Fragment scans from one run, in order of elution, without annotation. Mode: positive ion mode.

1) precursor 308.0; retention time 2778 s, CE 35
280.0 100
266.0 50
245.1 12
244.1 87
238.0 2
209.2 8
208.1 9
202.0 30
180.1 3
175.1 9

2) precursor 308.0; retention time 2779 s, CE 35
280.0 100
266.0 53
245.1 12
244.0 88
238.1 3
209.2 9
208.1 8
202.0 28
180.1 3
175.0 9

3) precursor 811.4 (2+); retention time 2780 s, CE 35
1165.6 14
1164.6 13
793.6 7
788.2 17
737.5 21
736.7 100
722.7 13
680.5 45
679.8 17
666.5 12

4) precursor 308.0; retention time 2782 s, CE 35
280.0 100
265.9 55
245.1 12
244.1 95
237.9 3
209.2 9
208.1 8
202.0 27
180.2 4
175.1 8

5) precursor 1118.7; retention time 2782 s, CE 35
1109.9 79
1060.8 42
982.2 53
959.8 36
907.5 46
845.9 88
787.7 32
697.4 100
508.7 43
416.4 65

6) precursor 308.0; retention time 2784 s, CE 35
280.0 100
266.0 57
245.1 13
244.1 90
238.1 3
209.1 9
208.1 7
202.1 29
180.2 3
175.0 9

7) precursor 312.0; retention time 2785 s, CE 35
283.9 100
270.0 56
248.1 32
247.1 11
246.0 63
211.2 6
210.1 5
206.1 10
204.0 20
177.0 5

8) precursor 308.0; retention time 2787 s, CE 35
280.0 100
265.9 55
245.1 13
244.1 92
223.0 3
209.1 11
208.1 7
202.0 29
180.1 3
175.0 9

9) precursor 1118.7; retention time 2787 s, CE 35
1100.4 100
1074.9 53
1060.1 48
973.9 26
962.8 40
870.7 33
832.7 33
658.4 36
582.6 44
461.3 40

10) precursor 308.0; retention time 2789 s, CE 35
280.0 100
265.9 55
245.1 13
244.0 88
238.0 3
209.2 10
208.1 9
202.0 30
180.1 3
175.0 7

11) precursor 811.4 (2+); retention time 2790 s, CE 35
1165.5 13
1164.5 14
793.2 8
788.2 18
737.5 21
736.6 100
722.7 15
681.0 10
680.1 49
666.6 10

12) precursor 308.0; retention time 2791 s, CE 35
280.0 100
266.0 56
245.1 12
244.0 93
238.0 3
209.2 10
208.2 8
202.0 29
180.1 3
175.0 9

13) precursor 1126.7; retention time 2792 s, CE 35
1108.7 20
1107.7 26
1097.6 4
1068.6 69
1067.7 100
1066.9 16
1040.7 3
1039.6 3
997.6 5
996.6 7

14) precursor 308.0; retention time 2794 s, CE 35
280.0 100
266.0 54
245.1 13
244.0 86
237.9 3
209.1 9
208.1 8
202.0 29
180.1 3
175.1 8

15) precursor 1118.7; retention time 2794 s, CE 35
1091.8 70
1090.7 100
1050.1 42
1033.6 58
1002.4 43
838.7 45
836.9 56
821.8 87
611.5 30
582.5 30

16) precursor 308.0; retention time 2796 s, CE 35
280.0 100
265.9 54
245.1 13
244.0 88
216.1 3
209.1 10
208.1 8
202.0 28
180.1 4
175.1 9

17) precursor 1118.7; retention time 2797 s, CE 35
1109.0 92
1092.0 74
1086.9 100
1026.2 61
1021.5 65
983.6 57
982.4 78
935.2 65
796.4 57
777.7 54

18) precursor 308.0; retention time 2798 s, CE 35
280.0 100
266.0 53
245.1 13
244.1 90
238.0 3
209.1 9
208.1 8
202.1 28
180.1 3
175.1 9

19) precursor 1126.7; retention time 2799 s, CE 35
1108.6 28
1107.6 20
1098.7 3
1097.7 3
1068.6 100
1067.7 80
1066.9 13
1040.7 4
997.6 6
996.7 5

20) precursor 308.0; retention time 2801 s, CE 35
280.0 100
266.0 54
245.0 12
244.0 86
238.0 3
209.1 9
208.1 8
202.0 28
180.0 3
175.0 10

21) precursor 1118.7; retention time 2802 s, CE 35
1100.4 72
1092.0 100
1008.1 48
1002.8 48
995.6 40
956.7 32
926.6 44
922.6 45
764.3 39
667.8 75

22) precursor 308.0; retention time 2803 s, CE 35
280.0 100
266.0 52
245.1 12
244.0 88
238.0 3
209.1 9
208.1 7
202.0 28
180.1 3
175.1 8

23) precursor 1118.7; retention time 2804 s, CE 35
1024.1 64
1003.1 63
975.7 100
962.9 76
961.6 76
960.9 73
948.0 67
946.3 93
914.6 76
856.0 61

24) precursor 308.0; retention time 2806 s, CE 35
280.0 100
266.0 52
245.1 12
244.0 86
238.1 3
216.0 3
209.2 9
208.1 7
202.0 27
175.0 9

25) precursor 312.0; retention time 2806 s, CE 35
284.0 100
269.9 55
248.1 30
247.1 11
246.0 53
211.2 6
210.1 5
206.0 8
204.0 18
177.1 5

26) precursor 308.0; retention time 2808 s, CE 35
280.0 100
266.0 54
245.1 12
244.0 88
238.0 3
209.2 10
208.1 8
202.0 29
180.1 4
175.1 9

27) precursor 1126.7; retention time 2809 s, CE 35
1108.7 24
1107.8 17
1098.8 3
1097.7 2
1068.6 100
1067.5 69
1040.6 4
1039.6 2
997.6 5
996.7 5

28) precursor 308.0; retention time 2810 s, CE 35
280.0 100
266.0 52
245.1 11
244.1 83
238.0 3
209.1 9
208.1 8
202.1 30
180.1 3
175.0 8

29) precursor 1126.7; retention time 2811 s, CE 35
1108.7 19
1107.6 24
1097.6 4
1068.6 67
1067.6 100
1066.5 10
1040.6 3
1039.7 3
997.6 5
996.6 6

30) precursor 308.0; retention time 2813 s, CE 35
280.0 100
265.9 56
245.1 11
244.0 86
238.0 3
209.1 9
208.1 8
202.0 29
180.1 4
175.1 10

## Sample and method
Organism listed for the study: Hevea brasiliensis
Mass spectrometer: LTQ-FT (Thermo Fisher Scientific)
This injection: isolate: KDRI2022_MSR1_SSP002; tissue: leaf; organism: Hevea brasiliensis
Data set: Hevea brasiliensis leaf metabolite analysis
